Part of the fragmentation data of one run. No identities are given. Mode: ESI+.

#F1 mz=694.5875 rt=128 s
m/z=184.0727 h=7, m/z=377.1923 h=11, m/z=511.3420 h=8, m/z=573.4119 h=12, m/z=574.4185 h=70, m/z=579.5356 h=39, m/z=633.4330 h=8, m/z=634.4329 h=100, m/z=635.3314 h=8, m/z=694.5978 h=27

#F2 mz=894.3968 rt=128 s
m/z=521.1389 h=7, m/z=535.1594 h=1, m/z=594.1684 h=11, m/z=594.2024 h=1, m/z=616.1839 h=2, m/z=637.1708 h=1, m/z=638.1612 h=84, m/z=656.1824 h=2, m/z=711.4565 h=1, m/z=894.3984 h=100

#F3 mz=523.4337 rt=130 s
m/z=104.1091 h=4, m/z=124.9972 h=34, m/z=184.0756 h=100, m/z=185.0752 h=40, m/z=343.1275 h=5, m/z=487.4076 h=6, m/z=505.3351 h=92, m/z=505.4101 h=20, m/z=523.4340 h=67

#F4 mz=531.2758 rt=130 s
m/z=104.1105 h=12, m/z=341.3064 h=10, m/z=342.3044 h=7, m/z=347.3116 h=5, m/z=348.3211 h=2, m/z=471.2890 h=64, m/z=471.3195 h=13, m/z=472.2892 h=100

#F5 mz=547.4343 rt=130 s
m/z=86.0981 h=2, m/z=104.1062 h=2, m/z=146.9814 h=18, m/z=147.9846 h=2, m/z=341.3053 h=8, m/z=342.3074 h=29, m/z=487.2800 h=14, m/z=488.2820 h=100, m/z=547.4327 h=2

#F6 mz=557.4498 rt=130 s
m/z=133.0895 h=5, m/z=301.2099 h=38, m/z=437.1281 h=4, m/z=437.2069 h=41, m/z=437.2913 h=4, m/z=497.1536 h=4, m/z=497.2646 h=8, m/z=497.2898 h=4, m/z=498.2988 h=9, m/z=557.4448 h=100

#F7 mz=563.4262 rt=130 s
m/z=162.9566 h=9, m/z=283.1787 h=3, m/z=341.1942 h=3, m/z=343.2256 h=4, m/z=442.2133 h=4, m/z=503.2487 h=17, m/z=503.2711 h=7, m/z=503.3038 h=4, m/z=504.2539 h=75, m/z=563.4263 h=100

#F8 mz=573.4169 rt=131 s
m/z=256.9655 h=2, m/z=289.1429 h=2, m/z=317.1938 h=3, m/z=393.1396 h=3, m/z=453.1818 h=66, m/z=513.1069 h=6, m/z=513.2248 h=7, m/z=513.3220 h=18, m/z=555.4315 h=6, m/z=573.4171 h=100

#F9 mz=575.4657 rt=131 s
m/z=59.0675 h=1, m/z=279.2308 h=4, m/z=323.2761 h=2, m/z=411.1688 h=44, m/z=411.1857 h=17, m/z=453.2093 h=17, m/z=455.1742 h=8, m/z=557.4484 h=8, m/z=575.4686 h=100

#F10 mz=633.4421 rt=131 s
m/z=498.1463 h=3, m/z=535.3112 h=6, m/z=548.3565 h=4, m/z=573.1606 h=7, m/z=573.2646 h=2, m/z=573.4147 h=54, m/z=575.3828 h=3, m/z=616.1589 h=2, m/z=616.1926 h=8, m/z=633.4415 h=100

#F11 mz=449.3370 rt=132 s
m/z=59.0624 h=100

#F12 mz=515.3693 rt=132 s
m/z=247.1640 h=17, m/z=265.1747 h=32, m/z=273.1801 h=15, m/z=291.1907 h=8, m/z=395.2359 h=4, m/z=411.1757 h=40, m/z=455.1751 h=2, m/z=456.3090 h=8, m/z=515.3752 h=100

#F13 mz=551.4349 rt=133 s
m/z=295.1951 h=100, m/z=313.1914 h=5, m/z=387.1141 h=1, m/z=491.1415 h=4, m/z=491.1556 h=3, m/z=521.2711 h=4, m/z=533.4498 h=6, m/z=551.4360 h=64

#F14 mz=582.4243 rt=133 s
m/z=104.1072 h=1, m/z=184.0728 h=25, m/z=506.3489 h=3, m/z=506.3682 h=2, m/z=522.7009 h=2, m/z=524.3703 h=100, m/z=582.4247 h=20

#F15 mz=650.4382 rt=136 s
m/z=184.0760 h=20, m/z=650.4428 h=100

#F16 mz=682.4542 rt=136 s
m/z=104.1123 h=5, m/z=506.2818 h=16, m/z=517.1708 h=12, m/z=554.3362 h=29, m/z=562.3319 h=21, m/z=622.1739 h=26, m/z=622.2637 h=9, m/z=622.3293 h=84, m/z=622.3475 h=100

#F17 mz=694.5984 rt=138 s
m/z=100.1122 h=8, m/z=184.0712 h=5, m/z=543.3369 h=4, m/z=546.3712 h=5, m/z=579.5359 h=44, m/z=634.2955 h=5, m/z=634.3381 h=4, m/z=634.4463 h=40, m/z=635.3410 h=4, m/z=694.6008 h=100

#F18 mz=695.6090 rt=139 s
m/z=104.1087 h=8, m/z=487.2862 h=4, m/z=524.3741 h=5, m/z=554.3350 h=100, m/z=554.8318 h=8, m/z=562.3298 h=7, m/z=580.5383 h=10, m/z=605.2018 h=9, m/z=664.2498 h=8, m/z=695.6016 h=32

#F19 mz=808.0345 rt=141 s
m/z=104.1087 h=2, m/z=487.2752 h=23, m/z=524.3667 h=3, m/z=546.3530 h=100, m/z=547.3668 h=4, m/z=808.0300 h=31

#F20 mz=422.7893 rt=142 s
m/z=184.0735 h=11, m/z=321.2141 h=5, m/z=323.2253 h=68, m/z=422.7869 h=100

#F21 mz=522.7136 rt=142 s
m/z=104.1083 h=23, m/z=132.1362 h=53, m/z=184.0735 h=100, m/z=487.3877 h=24, m/z=487.4158 h=12, m/z=504.3410 h=19, m/z=504.3516 h=12, m/z=505.4153 h=12, m/z=505.4414 h=19, m/z=506.3613 h=25

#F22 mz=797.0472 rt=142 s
m/z=104.1060 h=9, m/z=184.0742 h=9, m/z=487.2810 h=26, m/z=506.3593 h=17, m/z=524.3696 h=69, m/z=525.3640 h=4, m/z=546.3533 h=100, m/z=547.3656 h=7, m/z=627.4600 h=4, m/z=797.0360 h=53

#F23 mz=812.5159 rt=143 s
m/z=104.1016 h=1, m/z=104.1077 h=3, m/z=184.0715 h=4, m/z=471.3040 h=5, m/z=506.3663 h=21, m/z=524.3777 h=10, m/z=530.3903 h=5, m/z=577.2892 h=3, m/z=812.5186 h=100

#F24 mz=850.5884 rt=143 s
m/z=104.1064 h=2, m/z=465.2351 h=17, m/z=487.2812 h=16, m/z=524.3657 h=3, m/z=546.3530 h=64, m/z=547.3616 h=2, m/z=548.3759 h=1, m/z=568.3325 h=4, m/z=832.4785 h=1, m/z=850.5869 h=100

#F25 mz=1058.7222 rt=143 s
m/z=184.0757 h=1, m/z=506.3581 h=1, m/z=524.3737 h=7, m/z=546.3596 h=4, m/z=797.0480 h=2, m/z=966.5994 h=2, m/z=1047.7356 h=20, m/z=1048.7217 h=1, m/z=1058.7179 h=100

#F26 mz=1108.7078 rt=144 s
m/z=524.3680 h=15, m/z=546.3539 h=48, m/z=546.3730 h=12, m/z=547.3498 h=30, m/z=562.3144 h=45, m/z=1045.6276 h=27, m/z=1048.7445 h=22, m/z=1069.7396 h=27, m/z=1077.7112 h=60, m/z=1108.7113 h=100

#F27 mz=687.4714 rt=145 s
m/z=104.1064 h=2, m/z=184.0739 h=46, m/z=185.0698 h=5, m/z=234.0824 h=8, m/z=546.3459 h=68, m/z=546.3675 h=11, m/z=546.8490 h=29, m/z=547.3469 h=12, m/z=627.3168 h=13, m/z=627.4550 h=100

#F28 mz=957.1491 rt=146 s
m/z=104.1079 h=5, m/z=487.2840 h=11, m/z=546.3525 h=41, m/z=546.3761 h=7, m/z=547.3408 h=6, m/z=616.1694 h=5, m/z=816.0094 h=21, m/z=816.0396 h=6, m/z=816.5248 h=18, m/z=957.1408 h=100

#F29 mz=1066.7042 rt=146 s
m/z=487.2780 h=2, m/z=488.2927 h=1, m/z=524.3611 h=2, m/z=546.3503 h=17, m/z=547.3638 h=6, m/z=563.3099 h=2, m/z=805.0185 h=3, m/z=1006.6374 h=1, m/z=1006.6821 h=1, m/z=1066.7069 h=100

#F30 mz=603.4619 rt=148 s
m/z=298.9353 h=3, m/z=321.2085 h=99, m/z=395.1707 h=6, m/z=413.2736 h=5, m/z=437.1798 h=4, m/z=462.2684 h=3, m/z=483.1897 h=8, m/z=542.2172 h=10, m/z=543.3607 h=7, m/z=603.4666 h=100

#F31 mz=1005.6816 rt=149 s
m/z=184.0671 h=3, m/z=506.3713 h=4, m/z=524.3696 h=100, m/z=546.3552 h=7, m/z=615.4670 h=6, m/z=723.2712 h=4, m/z=943.5672 h=4, m/z=945.4916 h=4, m/z=945.5522 h=7, m/z=1005.6835 h=59

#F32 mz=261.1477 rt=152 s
m/z=98.9767 h=100, m/z=99.9756 h=14, m/z=139.9989 h=60, m/z=141.0060 h=11, m/z=159.0295 h=17

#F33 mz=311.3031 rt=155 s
m/z=109.0696 h=2, m/z=139.1097 h=1, m/z=168.1243 h=4, m/z=186.2263 h=3, m/z=221.1144 h=5, m/z=229.2240 h=17, m/z=269.1307 h=3, m/z=276.1899 h=5, m/z=311.3057 h=100

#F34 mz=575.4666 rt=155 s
m/z=389.3571 h=11, m/z=403.3586 h=10, m/z=413.2549 h=7, m/z=461.3648 h=6, m/z=475.3849 h=4, m/z=515.3454 h=9, m/z=539.4504 h=12, m/z=546.3483 h=4, m/z=557.4528 h=45, m/z=575.4627 h=100

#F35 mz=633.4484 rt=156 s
m/z=59.0637 h=9, m/z=353.2077 h=2, m/z=355.2186 h=5, m/z=498.1400 h=6, m/z=571.1859 h=3, m/z=573.1667 h=6, m/z=615.1739 h=8, m/z=616.1633 h=12, m/z=616.1786 h=28, m/z=633.4510 h=100

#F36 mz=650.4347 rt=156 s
m/z=184.0765 h=14, m/z=650.4364 h=100

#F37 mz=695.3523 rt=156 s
m/z=59.0619 h=7, m/z=413.2778 h=5, m/z=579.5618 h=12, m/z=580.5391 h=1, m/z=635.1226 h=5, m/z=635.2453 h=3, m/z=635.3893 h=5, m/z=635.4196 h=3, m/z=635.4514 h=13, m/z=695.3596 h=100

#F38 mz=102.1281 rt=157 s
m/z=58.0665 h=2, m/z=60.0474 h=38, m/z=60.0841 h=20, m/z=74.1088 h=1, m/z=102.1299 h=100

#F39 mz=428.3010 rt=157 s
m/z=59.9058 h=4, m/z=60.0840 h=4, m/z=88.1103 h=71, m/z=100.1170 h=5, m/z=102.1272 h=31, m/z=102.1366 h=14, m/z=165.0907 h=25, m/z=271.1519 h=100, m/z=299.1479 h=50

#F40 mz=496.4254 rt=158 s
m/z=104.1089 h=5, m/z=124.9957 h=2, m/z=184.0733 h=100, m/z=313.2783 h=6, m/z=414.2673 h=41, m/z=443.3948 h=7, m/z=478.3372 h=36, m/z=496.4317 h=11

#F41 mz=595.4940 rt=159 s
m/z=319.1957 h=74, m/z=535.3495 h=22, m/z=535.3707 h=82, m/z=542.4545 h=30, m/z=559.4611 h=23, m/z=560.4680 h=72, m/z=560.4809 h=53, m/z=577.4670 h=100, m/z=577.4869 h=50, m/z=578.4868 h=62

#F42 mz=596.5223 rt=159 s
m/z=100.1143 h=6, m/z=137.0594 h=28, m/z=161.0617 h=5, m/z=403.3547 h=100, m/z=427.3533 h=8, m/z=468.3632 h=8, m/z=543.3508 h=9, m/z=543.3720 h=19, m/z=561.4837 h=32, m/z=579.4803 h=7

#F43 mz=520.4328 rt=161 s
m/z=184.0755 h=60, m/z=239.1605 h=15, m/z=240.1631 h=27, m/z=251.1977 h=5, m/z=279.2479 h=11, m/z=485.3904 h=28, m/z=502.3281 h=7, m/z=503.3971 h=22, m/z=503.4187 h=100, m/z=520.4367 h=65

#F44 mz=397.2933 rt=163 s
m/z=155.0459 h=26, m/z=173.0405 h=27, m/z=256.9609 h=100, m/z=276.9326 h=17, m/z=285.1702 h=35, m/z=338.9610 h=77

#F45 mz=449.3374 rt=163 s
m/z=59.0634 h=32, m/z=449.3393 h=100

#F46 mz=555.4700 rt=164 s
m/z=59.0614 h=19, m/z=88.1168 h=5, m/z=184.0734 h=6, m/z=372.0930 h=5, m/z=372.1162 h=4, m/z=413.2635 h=8, m/z=495.2049 h=6, m/z=495.3227 h=4, m/z=538.4224 h=6, m/z=555.4727 h=100

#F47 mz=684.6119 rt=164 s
m/z=88.1152 h=20, m/z=624.3649 h=3, m/z=684.6093 h=100

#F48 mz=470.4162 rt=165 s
m/z=88.1131 h=24, m/z=173.1311 h=5, m/z=284.1803 h=25, m/z=336.1794 h=13, m/z=417.3744 h=100, m/z=435.3852 h=49, m/z=453.4085 h=16, m/z=470.4209 h=24

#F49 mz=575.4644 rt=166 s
m/z=235.1690 h=2, m/z=377.2150 h=2, m/z=413.2683 h=2, m/z=447.3487 h=7, m/z=515.3458 h=6, m/z=539.4536 h=3, m/z=557.4167 h=4, m/z=557.4537 h=23, m/z=557.4844 h=8, m/z=575.4645 h=100

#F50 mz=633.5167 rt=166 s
m/z=59.0628 h=11, m/z=59.0706 h=3, m/z=335.2019 h=3, m/z=353.2030 h=19, m/z=513.2405 h=6, m/z=546.3706 h=6, m/z=571.1795 h=12, m/z=597.4625 h=2, m/z=616.1802 h=13, m/z=633.5206 h=100

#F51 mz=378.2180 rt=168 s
m/z=84.0781 h=2, m/z=98.9757 h=9, m/z=123.1173 h=3, m/z=215.9922 h=3, m/z=256.9626 h=23, m/z=257.9685 h=49, m/z=279.0918 h=7, m/z=279.1045 h=4, m/z=363.1904 h=8, m/z=378.2206 h=100

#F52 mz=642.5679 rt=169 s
m/z=133.0854 h=12, m/z=256.2721 h=11, m/z=281.2435 h=24, m/z=317.2735 h=21, m/z=361.2354 h=10, m/z=522.3800 h=37, m/z=560.3661 h=26, m/z=581.4467 h=12, m/z=625.4736 h=25, m/z=642.5615 h=100

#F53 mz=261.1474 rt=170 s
m/z=98.9729 h=100, m/z=99.9780 h=27

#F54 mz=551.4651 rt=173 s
m/z=161.0741 h=3, m/z=317.1122 h=18, m/z=379.2739 h=16, m/z=431.2245 h=12, m/z=491.2362 h=9, m/z=491.2600 h=53, m/z=515.4482 h=8, m/z=533.4547 h=100, m/z=551.4644 h=47

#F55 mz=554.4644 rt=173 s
m/z=207.0298 h=12, m/z=223.0624 h=26, m/z=266.9982 h=18, m/z=281.0500 h=19, m/z=355.0691 h=63, m/z=371.0986 h=100, m/z=503.1183 h=5, m/z=537.1407 h=8, m/z=537.4373 h=7, m/z=554.4651 h=15

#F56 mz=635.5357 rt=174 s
m/z=59.0624 h=13, m/z=245.1017 h=3, m/z=337.2050 h=31, m/z=355.2142 h=76, m/z=617.4694 h=21, m/z=635.5404 h=100

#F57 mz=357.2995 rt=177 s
m/z=88.1119 h=14, m/z=121.0673 h=20, m/z=133.0893 h=17, m/z=166.0953 h=9, m/z=214.9594 h=5, m/z=227.1257 h=55, m/z=228.1307 h=100, m/z=296.9529 h=38

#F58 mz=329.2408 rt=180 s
m/z=98.9847 h=100, m/z=134.0838 h=8, m/z=165.0405 h=6, m/z=174.9911 h=48, m/z=176.9862 h=32, m/z=251.0010 h=16, m/z=252.9990 h=41, m/z=329.2452 h=40

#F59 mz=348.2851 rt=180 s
m/z=98.9866 h=48, m/z=100.9955 h=5, m/z=113.0561 h=12, m/z=174.9921 h=6, m/z=175.0005 h=9, m/z=176.9916 h=26, m/z=252.9928 h=22, m/z=331.0024 h=65, m/z=348.2865 h=100

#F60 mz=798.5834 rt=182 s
m/z=113.1322 h=1, m/z=149.0228 h=17, m/z=167.0336 h=7, m/z=261.1506 h=5, m/z=279.1562 h=7, m/z=362.3060 h=1, m/z=391.2857 h=100, m/z=408.3135 h=7, m/z=798.5817 h=26

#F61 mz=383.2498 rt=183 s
m/z=309.2172 h=6, m/z=323.2270 h=100

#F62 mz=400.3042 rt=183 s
m/z=88.1106 h=14, m/z=88.1197 h=21, m/z=121.0696 h=42, m/z=133.0861 h=52, m/z=209.1206 h=16, m/z=271.1531 h=80, m/z=271.1649 h=12, m/z=311.2995 h=7, m/z=327.1973 h=34, m/z=383.2852 h=100

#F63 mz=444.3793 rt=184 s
m/z=100.1059 h=7, m/z=310.2162 h=43, m/z=315.1880 h=54, m/z=323.2147 h=16, m/z=324.2302 h=100, m/z=383.2523 h=13, m/z=383.2910 h=13, m/z=384.2538 h=28, m/z=384.2869 h=24, m/z=427.3033 h=61

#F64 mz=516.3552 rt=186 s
m/z=57.0718 h=2, m/z=209.1187 h=3, m/z=456.2217 h=9, m/z=516.3519 h=100

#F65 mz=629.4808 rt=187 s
m/z=629.3469 h=6, m/z=629.3823 h=42, m/z=629.4101 h=32, m/z=629.4423 h=14, m/z=629.4839 h=100

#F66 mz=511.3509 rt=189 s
m/z=59.0624 h=14, m/z=511.3499 h=100

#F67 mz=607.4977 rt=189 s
m/z=217.0941 h=4, m/z=323.2277 h=96, m/z=478.3254 h=11, m/z=487.2104 h=8, m/z=547.3641 h=4, m/z=607.4973 h=100

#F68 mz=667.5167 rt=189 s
m/z=309.2130 h=23, m/z=323.2244 h=39, m/z=383.2461 h=7, m/z=607.4969 h=25, m/z=667.5148 h=100

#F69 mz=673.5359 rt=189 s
m/z=283.1848 h=2, m/z=329.2396 h=100, m/z=367.2811 h=15, m/z=389.2599 h=8, m/z=548.0148 h=1, m/z=613.4854 h=6, m/z=613.5161 h=11, m/z=673.5343 h=77

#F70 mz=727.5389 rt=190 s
m/z=309.2094 h=15, m/z=323.2240 h=10, m/z=383.2446 h=6, m/z=443.2624 h=16, m/z=607.4964 h=13, m/z=667.5147 h=100, m/z=668.5201 h=3, m/z=727.5292 h=2

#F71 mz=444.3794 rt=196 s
m/z=59.0629 h=24, m/z=89.0642 h=11, m/z=121.0638 h=10, m/z=209.1153 h=10, m/z=310.2112 h=8, m/z=315.1860 h=73, m/z=323.9594 h=10, m/z=324.2382 h=12, m/z=427.3076 h=100, m/z=444.3792 h=94

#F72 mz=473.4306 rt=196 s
m/z=88.1131 h=16, m/z=121.0640 h=3, m/z=133.0922 h=2, m/z=166.0927 h=2, m/z=249.0311 h=5, m/z=315.1815 h=5, m/z=316.1813 h=11, m/z=413.2652 h=100, m/z=414.2712 h=8, m/z=428.3032 h=9

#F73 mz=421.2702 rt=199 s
m/z=112.9996 h=16, m/z=169.0252 h=59, m/z=198.9584 h=12, m/z=214.9522 h=11, m/z=256.9623 h=19, m/z=257.0008 h=30, m/z=300.9937 h=13, m/z=338.9612 h=23, m/z=386.3328 h=7, m/z=421.2718 h=100

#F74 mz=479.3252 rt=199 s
m/z=59.0641 h=7, m/z=88.1129 h=100, m/z=89.1161 h=28

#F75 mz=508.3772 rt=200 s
m/z=88.0810 h=7, m/z=88.1132 h=90, m/z=118.1211 h=8, m/z=191.1055 h=5, m/z=224.0163 h=5, m/z=491.3043 h=5, m/z=508.3750 h=100

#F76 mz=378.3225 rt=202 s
m/z=123.1185 h=12, m/z=149.0187 h=10, m/z=255.9764 h=10, m/z=256.9627 h=89, m/z=257.9224 h=8, m/z=257.9692 h=73, m/z=279.0952 h=37, m/z=297.0125 h=11, m/z=317.9913 h=10, m/z=378.3250 h=100

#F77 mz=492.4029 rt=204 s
m/z=60.0854 h=2, m/z=100.1133 h=5, m/z=102.1291 h=100, m/z=251.0428 h=4, m/z=307.1175 h=6, m/z=363.1733 h=13, m/z=419.2406 h=13, m/z=475.2935 h=13, m/z=475.3129 h=3, m/z=492.4025 h=87

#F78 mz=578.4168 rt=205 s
m/z=86.0961 h=1, m/z=104.1091 h=4, m/z=184.0716 h=14, m/z=392.3669 h=2, m/z=414.2874 h=5, m/z=560.4073 h=9, m/z=560.4623 h=20, m/z=578.4167 h=100

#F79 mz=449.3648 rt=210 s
m/z=59.0632 h=100, m/z=350.3433 h=2, m/z=389.0562 h=2, m/z=431.0872 h=4

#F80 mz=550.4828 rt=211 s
m/z=88.1145 h=14, m/z=204.9797 h=11, m/z=317.1067 h=26, m/z=318.1135 h=25, m/z=336.1296 h=8, m/z=453.3613 h=13, m/z=490.2561 h=100, m/z=497.4230 h=9, m/z=533.4570 h=32, m/z=550.4836 h=83

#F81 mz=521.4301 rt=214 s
m/z=59.0653 h=8, m/z=88.1125 h=1, m/z=184.0689 h=4, m/z=521.4235 h=100

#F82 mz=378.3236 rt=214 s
m/z=84.0805 h=7, m/z=100.1106 h=6, m/z=149.0275 h=9, m/z=255.9775 h=7, m/z=256.0005 h=8, m/z=256.9646 h=45, m/z=257.9682 h=52, m/z=279.0920 h=30, m/z=295.1623 h=6, m/z=378.3229 h=100

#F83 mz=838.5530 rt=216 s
m/z=184.0724 h=11, m/z=447.3992 h=1, m/z=655.5014 h=5, m/z=670.3955 h=4, m/z=778.3563 h=3, m/z=778.4558 h=6, m/z=802.5377 h=3, m/z=820.5449 h=20, m/z=820.6052 h=1, m/z=838.5557 h=100

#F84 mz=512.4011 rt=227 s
m/z=327.2012 h=14, m/z=379.3564 h=15, m/z=407.3496 h=5, m/z=421.3685 h=26, m/z=431.3476 h=3, m/z=449.3624 h=8, m/z=467.3762 h=20, m/z=477.3561 h=12, m/z=495.3703 h=30, m/z=512.4069 h=100

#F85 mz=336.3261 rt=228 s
m/z=55.0569 h=7, m/z=81.0680 h=5, m/z=97.1002 h=9, m/z=150.0243 h=16, m/z=151.0959 h=7, m/z=253.1620 h=20, m/z=301.2928 h=14, m/z=319.2975 h=68, m/z=321.2159 h=13, m/z=336.3223 h=100

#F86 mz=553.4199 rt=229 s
m/z=59.0620 h=7, m/z=59.0662 h=4, m/z=208.9803 h=2, m/z=493.2501 h=21, m/z=535.4692 h=7, m/z=553.4249 h=100

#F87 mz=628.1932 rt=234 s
m/z=207.0328 h=12, m/z=223.0633 h=27, m/z=266.9968 h=26, m/z=281.0492 h=21, m/z=341.0184 h=18, m/z=355.0684 h=89, m/z=371.1013 h=100, m/z=429.0945 h=16, m/z=445.1124 h=17, m/z=628.1948 h=91

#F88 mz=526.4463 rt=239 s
m/z=88.1145 h=45, m/z=184.0629 h=3, m/z=526.4441 h=100

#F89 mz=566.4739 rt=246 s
m/z=88.1132 h=14, m/z=147.1159 h=2, m/z=161.1321 h=2, m/z=257.2260 h=2, m/z=259.2442 h=1, m/z=287.2751 h=2, m/z=369.3524 h=100, m/z=479.3737 h=2, m/z=548.3809 h=2, m/z=566.4699 h=74

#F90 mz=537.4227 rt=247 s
m/z=59.0616 h=11, m/z=59.0702 h=1, m/z=147.0706 h=6, m/z=282.0520 h=6, m/z=477.3204 h=4, m/z=537.4299 h=100

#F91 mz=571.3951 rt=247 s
m/z=189.0085 h=1, m/z=301.1479 h=2, m/z=413.2663 h=21, m/z=467.2360 h=2, m/z=509.2493 h=1, m/z=571.3976 h=100

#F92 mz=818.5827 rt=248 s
m/z=184.0764 h=14, m/z=635.4549 h=6, m/z=635.4845 h=4, m/z=696.3604 h=2, m/z=758.3041 h=3, m/z=759.4377 h=4, m/z=759.4727 h=4, m/z=800.5406 h=3, m/z=800.5781 h=12, m/z=818.5904 h=100

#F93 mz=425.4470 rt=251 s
m/z=59.0631 h=17, m/z=88.1132 h=100, m/z=102.1278 h=5, m/z=239.1481 h=20, m/z=240.1539 h=21, m/z=244.9156 h=3, m/z=338.2110 h=13, m/z=338.3414 h=4, m/z=408.3400 h=15, m/z=425.4462 h=64

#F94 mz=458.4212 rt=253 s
m/z=88.1132 h=56, m/z=174.0522 h=10, m/z=295.9330 h=10, m/z=315.1979 h=5, m/z=397.2891 h=24, m/z=398.2963 h=63, m/z=423.2737 h=12, m/z=441.3202 h=28, m/z=441.3857 h=6, m/z=458.4179 h=100

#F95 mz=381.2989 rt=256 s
m/z=154.9323 h=17, m/z=172.9424 h=76, m/z=214.9596 h=7, m/z=214.9904 h=27, m/z=216.9320 h=14, m/z=260.9246 h=8, m/z=260.9586 h=71, m/z=320.9807 h=11, m/z=321.0136 h=11, m/z=381.2971 h=100

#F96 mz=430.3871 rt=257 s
m/z=88.1140 h=47, m/z=88.1243 h=12, m/z=100.1167 h=17, m/z=102.1300 h=100, m/z=174.1416 h=85, m/z=272.1586 h=14, m/z=297.2773 h=67, m/z=413.2762 h=26

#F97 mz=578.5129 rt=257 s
m/z=279.2346 h=4, m/z=280.2305 h=7, m/z=449.3624 h=4, m/z=479.3860 h=11, m/z=527.2410 h=7, m/z=543.4794 h=11, m/z=543.5060 h=3, m/z=560.4671 h=3, m/z=561.4821 h=100, m/z=578.5101 h=70

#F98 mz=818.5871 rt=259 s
m/z=184.0733 h=13, m/z=428.3014 h=1, m/z=678.4686 h=1, m/z=758.3931 h=2, m/z=759.4633 h=2, m/z=800.5068 h=1, m/z=800.5749 h=21, m/z=818.5884 h=100

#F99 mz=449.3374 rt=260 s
m/z=59.0623 h=39, m/z=449.3351 h=100

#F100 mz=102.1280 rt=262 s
m/z=57.0701 h=1, m/z=58.0679 h=1, m/z=60.0477 h=27, m/z=60.0846 h=22, m/z=74.0981 h=1, m/z=102.1297 h=100

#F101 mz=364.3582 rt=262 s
m/z=55.0632 h=6, m/z=84.0841 h=2, m/z=102.1348 h=8, m/z=364.3606 h=100

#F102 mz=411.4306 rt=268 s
m/z=59.0616 h=13, m/z=74.1009 h=22, m/z=88.1114 h=81, m/z=88.1198 h=26, m/z=97.1030 h=17, m/z=149.0262 h=41, m/z=150.0281 h=31, m/z=151.0295 h=31, m/z=169.0359 h=36, m/z=394.2857 h=100

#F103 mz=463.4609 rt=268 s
m/z=88.1127 h=3, m/z=179.0016 h=5, m/z=342.0186 h=5, m/z=403.3531 h=3, m/z=428.2536 h=18, m/z=430.0949 h=5, m/z=445.3713 h=8, m/z=445.3995 h=5, m/z=446.1175 h=10, m/z=463.4659 h=100

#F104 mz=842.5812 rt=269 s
m/z=184.0719 h=13, m/z=184.0933 h=1, m/z=782.3872 h=1, m/z=806.5726 h=1, m/z=824.5847 h=17, m/z=842.5879 h=100

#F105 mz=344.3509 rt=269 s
m/z=98.9844 h=24, m/z=153.0693 h=6, m/z=174.9911 h=21, m/z=215.0231 h=6, m/z=233.0397 h=7, m/z=250.9985 h=21, m/z=327.0092 h=43, m/z=327.0778 h=100, m/z=327.1923 h=10, m/z=344.3499 h=97

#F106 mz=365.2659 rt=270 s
m/z=102.1246 h=35, m/z=125.0968 h=20, m/z=203.0563 h=25, m/z=282.1264 h=88, m/z=347.3196 h=65, m/z=365.2606 h=100

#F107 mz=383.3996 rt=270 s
m/z=88.1104 h=11, m/z=88.1159 h=11, m/z=102.1310 h=12, m/z=271.1545 h=6, m/z=322.9902 h=21, m/z=323.2318 h=14, m/z=338.3430 h=14, m/z=383.3989 h=100

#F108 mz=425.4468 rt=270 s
m/z=59.0627 h=13, m/z=88.0756 h=10, m/z=88.1132 h=100, m/z=239.1470 h=10, m/z=425.4521 h=47

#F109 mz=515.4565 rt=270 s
m/z=123.1164 h=2, m/z=376.3211 h=6, m/z=414.2738 h=4, m/z=442.3640 h=11, m/z=442.3885 h=10, m/z=515.4554 h=100

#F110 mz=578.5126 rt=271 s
m/z=163.1498 h=4, m/z=279.2298 h=22, m/z=360.3254 h=4, m/z=405.3706 h=4, m/z=474.2652 h=10, m/z=518.3010 h=8, m/z=525.4667 h=33, m/z=543.4728 h=35, m/z=561.4822 h=100, m/z=578.5087 h=63

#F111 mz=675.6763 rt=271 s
m/z=86.0973 h=3, m/z=125.0045 h=4, m/z=184.0728 h=79, m/z=185.0767 h=24, m/z=186.0760 h=15, m/z=282.2746 h=3, m/z=303.3030 h=9, m/z=321.3201 h=16, m/z=338.3426 h=100, m/z=675.6733 h=54

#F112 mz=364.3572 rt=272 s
m/z=69.0727 h=3, m/z=364.3567 h=100

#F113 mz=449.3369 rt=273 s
m/z=59.0633 h=35, m/z=59.0874 h=2, m/z=366.2143 h=4, m/z=449.3381 h=100

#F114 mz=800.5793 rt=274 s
m/z=125.0064 h=1, m/z=184.0746 h=24, m/z=392.3078 h=1, m/z=782.5186 h=2, m/z=782.5662 h=100, m/z=800.5757 h=63

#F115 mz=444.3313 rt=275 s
m/z=57.0774 h=4, m/z=121.0619 h=3, m/z=165.0928 h=18, m/z=217.9706 h=4, m/z=277.2159 h=19, m/z=315.1781 h=64, m/z=427.3070 h=100, m/z=444.3264 h=23

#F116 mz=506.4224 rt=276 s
m/z=85.0978 h=3, m/z=88.1133 h=39, m/z=116.1062 h=7, m/z=116.1427 h=6, m/z=123.1180 h=11, m/z=367.3373 h=7, m/z=433.3839 h=61, m/z=433.3973 h=8, m/z=506.4226 h=100

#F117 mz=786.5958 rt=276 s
m/z=184.0745 h=21, m/z=768.5645 h=8, m/z=786.5991 h=100

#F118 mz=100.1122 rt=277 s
m/z=53.0393 h=3, m/z=55.0575 h=100, m/z=55.0867 h=2, m/z=58.0648 h=1, m/z=83.0878 h=97, m/z=100.1139 h=89

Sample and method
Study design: Study of how chronic exercise training and an acute exercise session affect metabolic risk factors and adipose tissue in overweight adults. Adipose tissue was sampled before and one hour after a 1 h exercise session. Pooled plasma, lipid standards and experiment pools serve as controls.
Run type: pooled QC
Method: QTOF positive mode
Project: Metabolomics Workbench ST000777 - GNPS - Metabolic Adaptations to Chronic and Acute Exercise in Overweight Adults (ATX-Study) preliminary data
Keywords: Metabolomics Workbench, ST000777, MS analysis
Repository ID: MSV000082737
